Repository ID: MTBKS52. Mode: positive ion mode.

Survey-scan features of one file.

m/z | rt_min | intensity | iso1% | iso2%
140.999 | 11.85 | 2.4e1 | - | -
126.963 | 11.85 | 4.1e0 | - | -
131.975 | 11.86 | 3.0e0 | - | -
138.984 | 11.88 | 1.1e1 | - | -
171.996 | 11.88 | 6.1e0 | - | -
102.143 | 11.88 | 3.0e0 | - | -
616.497 | 11.88 | 3.0e0 | - | -
533.380 | 11.89 | 9.1e0 | - | -
102.128 | 11.89 | 6.1e0 | - | -
102.094 | 11.89 | 3.0e0 | - | -
498.413 | 11.90 | 1.2e1 | - | -
125.971 | 11.90 | 1.0e1 | - | -
126.975 | 11.90 | 5.1e0 | - | -
484.393 | 11.91 | 3.1e1 | - | -
279.238 | 11.91 | 1.9e1 | - | -
223.997 | 11.91 | 1.4e1 | - | -
117.963 | 11.91 | 1.1e1 | - | -
357.273 | 11.91 | 3.4e1 | - | -
389.810 | 11.91 | 3.0e0 | - | -
487.144 | 11.91 | 2.0e0 | - | -
143.965 | 11.92 | 2.9e1 | - | -
130.966 | 11.92 | 1.4e1 | - | -
441.367 | 11.92 | 1.1e1 | - | -
467.371 | 11.92 | 6.7e0 | - | -
127.969 | 11.92 | 3.0e0 | - | -
128.957 | 11.93 | 2.5e1 | - | -
322.302 | 11.93 | 1.2e1 | - | -
101.075 | 11.93 | 9.0e0 | - | -
159.971 | 11.93 | 8.1e0 | - | -
101.961 | 11.93 | 2.0e0 | - | -
111.522 | 11.94 | 3.3e1 | - | -
454.378 | 11.94 | 2.8e1 | - | -
165.992 | 11.94 | 2.4e1 | - | -
469.380 | 11.94 | 6.1e0 | - | -
113.518 | 11.94 | 3.0e0 | - | -
167.002 | 11.94 | 3.0e0 | - | -
410.359 | 11.95 | 2.9e1 | - | -
467.362 | 11.95 | 1.1e1 | - | -
114.020 | 11.95 | 6.1e0 | - | -
110.971 | 11.95 | 5.1e0 | - | -
186.974 | 11.96 | 3.7e1 | - | -
424.374 | 11.96 | 2.4e1 | - | -
130.972 | 11.96 | 1.8e1 | - | -
148.975 | 11.96 | 3.0e0 | - | -
415.315 | 11.97 | 1.6e1 | - | -
101.066 | 11.97 | 6.1e0 | - | -
368.335 | 11.97 | 3.0e0 | - | -
115.968 | 11.97 | 2.4e1 | - | -
101.011 | 11.97 | 7.0e0 | - | -
110.023 | 11.99 | 3.2e1 | - | -
579.300 | 11.99 | 1.1e1 | - | -
101.505 | 11.99 | 5.1e0 | - | -
100.961 | 11.99 | 5.1e0 | - | -
127.962 | 11.99 | 3.0e0 | - | -
140.999 | 12.00 | 1.9e1 | - | -
528.419 | 12.00 | 1.5e1 | - | -
125.974 | 12.00 | 7.8e0 | - | -
114.966 | 12.00 | 5.1e0 | - | -
195.997 | 12.00 | 4.1e0 | - | -
122.971 | 12.00 | 3.0e0 | - | -
379.313 | 12.01 | 3.0e1 | - | -
156.988 | 12.02 | 8.9e0 | - | -
194.126 | 12.02 | 2.0e0 | - | -
186.957 | 12.02 | 2.7e1 | - | -
396.344 | 12.02 | 2.2e1 | - | -
113.017 | 12.02 | 2.2e1 | - | -
437.347 | 12.02 | 5.5e0 | - | -
497.350 | 12.03 | 3.5e1 | - | -
454.291 | 12.03 | 2.3e1 | - | -
145.962 | 12.04 | 1.3e1 | - | -
102.131 | 12.04 | 8.4e0 | - | -
380.337 | 12.06 | 3.1e1 | - | -
100.015 | 12.06 | 1.3e1 | - | -
350.313 | 12.06 | 7.1e0 | - | -
357.268 | 12.07 | 3.2e1 | - | -
393.320 | 12.07 | 1.2e1 | - | -
144.985 | 12.07 | 7.6e0 | - | -
111.116 | 12.07 | 2.0e0 | - | -
349.300 | 12.08 | 1.6e1 | - | -
117.968 | 12.08 | 9.0e0 | - | -
166.480 | 12.08 | 3.0e0 | - | -
140.995 | 12.08 | 2.1e1 | - | -
424.372 | 12.08 | 1.9e1 | - | -
241.894 | 12.08 | 1.9e1 | - | -
467.382 | 12.08 | 8.1e0 | - | -
597.312 | 12.08 | 5.1e0 | - | -
147.969 | 12.08 | 4.1e0 | - | -
142.992 | 12.09 | 1.8e1 | - | -
101.510 | 12.09 | 7.1e0 | - | -
243.892 | 12.10 | 1.5e1 | - | -
489.351 | 12.10 | 1.1e1 | - | -
112.663 | 12.10 | 3.0e0 | - | -
184.988 | 12.11 | 3.6e1 | - | -
497.355 | 12.11 | 2.9e1 | - | -
165.991 | 12.11 | 1.3e1 | - | -
102.012 | 12.11 | 6.1e0 | - | -
445.315 | 12.12 | 2.4e1 | - | -
182.964 | 12.12 | 2.1e1 | - | -
112.974 | 12.12 | 7.8e0 | - | -
130.973 | 12.13 | 1.7e1 | - | -
523.366 | 12.13 | 1.2e1 | - | -
171.157 | 12.13 | 4.1e0 | - | -
159.971 | 12.13 | 1.2e1 | - | -
394.339 | 12.13 | 1.1e1 | - | -
167.995 | 12.14 | 7.1e0 | - | -
480.320 | 12.14 | 3.0e0 | - | -
101.074 | 12.15 | 1.3e1 | - | -
246.879 | 12.15 | 5.3e0 | - | -
112.960 | 12.16 | 9.1e0 | - | -
322.304 | 12.16 | 8.1e0 | - | -
102.134 | 12.16 | 6.1e0 | - | -
455.394 | 12.16 | 4.2e0 | - | -
533.385 | 12.17 | 7.1e0 | - | -
337.290 | 12.18 | 7.1e0 | - | -
495.997 | 12.18 | 2.0e0 | - | -
128.955 | 12.19 | 2.5e1 | - | -
497.351 | 12.19 | 2.4e1 | - | -
112.520 | 12.19 | 2.0e1 | - | -
396.339 | 12.19 | 1.8e1 | - | -
366.333 | 12.19 | 2.2e1 | - | -
165.991 | 12.19 | 1.6e1 | - | -
143.960 | 12.20 | 3.2e1 | - | -
182.974 | 12.21 | 2.6e1 | - | -
498.395 | 12.21 | 1.3e1 | - | -
113.522 | 12.21 | 3.0e0 | - | -
161.978 | 12.21 | 3.0e0 | - | -
291.251 | 12.22 | 5.1e0 | - | -
169.981 | 12.23 | 6.1e0 | - | -
458.345 | 12.23 | 3.0e0 | - | -
269.975 | 12.23 | 2.0e0 | - | -
115.966 | 12.24 | 2.1e1 | - | -
112.970 | 12.24 | 8.1e0 | - | -
130.967 | 12.25 | 1.4e1 | - | -
186.001 | 12.25 | 6.1e0 | - | -
113.517 | 12.25 | 5.1e0 | - | -
274.875 | 12.25 | 4.1e0 | - | -
207.030 | 12.25 | 3.0e0 | - | -
410.374 | 12.26 | 8.1e0 | - | -
101.007 | 12.26 | 7.1e0 | - | -
141.001 | 12.27 | 2.5e1 | - | -
101.069 | 12.27 | 1.6e1 | - | -
100.013 | 12.27 | 1.5e1 | - | -
167.985 | 12.27 | 6.1e0 | - | -
244.893 | 12.27 | 3.0e0 | - | -
115.969 | 12.28 | 2.4e1 | - | -
498.381 | 12.28 | 1.1e1 | - | -
182.969 | 12.29 | 2.4e1 | - | -
149.028 | 12.30 | 4.1e0 | - | -
229.144 | 12.30 | 4.1e0 | - | -
303.882 | 12.30 | 3.0e0 | - | -
114.969 | 12.30 | 7.9e0 | - | -
114.015 | 12.30 | 6.1e0 | - | -
182.191 | 12.30 | 5.1e0 | - | -
111.523 | 12.31 | 3.7e1 | - | -
142.988 | 12.31 | 9.1e0 | - | -
102.032 | 12.31 | 4.1e0 | - | -
109.522 | 12.31 | 4.1e0 | - | -
122.959 | 12.31 | 2.0e0 | - | -
523.363 | 12.33 | 1.2e1 | - | -
205.192 | 12.34 | 4.1e0 | - | -
113.019 | 12.35 | 2.3e1 | - | -
154.996 | 12.35 | 1.2e1 | - | -
101.511 | 12.35 | 1.1e1 | - | -
184.993 | 12.35 | 3.8e1 | - | -
437.339 | 12.35 | 2.0e0 | - | -
112.523 | 12.36 | 1.7e1 | - | -
108.965 | 12.36 | 6.1e0 | - | -
130.003 | 12.36 | 5.5e0 | - | -
223.992 | 12.37 | 1.7e1 | - | -
100.010 | 12.37 | 1.0e1 | - | -
169.981 | 12.37 | 9.1e0 | - | -
274.861 | 12.37 | 5.1e0 | - | -
284.915 | 12.38 | 1.0e1 | - | -
102.514 | 12.39 | 7.1e0 | - | -
101.964 | 12.39 | 6.1e0 | - | -
149.989 | 12.39 | 5.5e0 | - | -
257.916 | 12.39 | 4.1e0 | - | -
410.807 | 12.39 | 2.0e0 | - | -
101.013 | 12.40 | 1.2e1 | - | -
241.892 | 12.41 | 2.2e1 | - | -
282.915 | 12.41 | 5.7e0 | - | -
141.988 | 12.41 | 3.1e1 | - | -
117.964 | 12.41 | 1.0e1 | - | -
178.999 | 12.41 | 7.1e0 | - | -
437.339 | 12.41 | 2.0e0 | - | -
125.968 | 12.43 | 7.7e0 | - | -
101.007 | 12.43 | 7.1e0 | - | -
116.975 | 12.43 | 4.1e0 | - | -
139.025 | 12.43 | 4.1e0 | - | -
229.149 | 12.43 | 2.0e0 | - | -
156.999 | 12.44 | 1.3e1 | - | -
130.007 | 12.44 | 5.1e0 | - | -
497.397 | 12.44 | 3.0e0 | - | -
165.987 | 12.45 | 1.0e1 | - | -
164.000 | 12.46 | 7.1e0 | - | -
480.308 | 12.46 | 6.1e0 | - | -
153.986 | 12.46 | 9.1e0 | - | -
415.222 | 12.47 | 3.0e0 | - | -
137.968 | 12.48 | 1.2e1 | - | -
519.155 | 12.48 | 2.0e0 | - | -
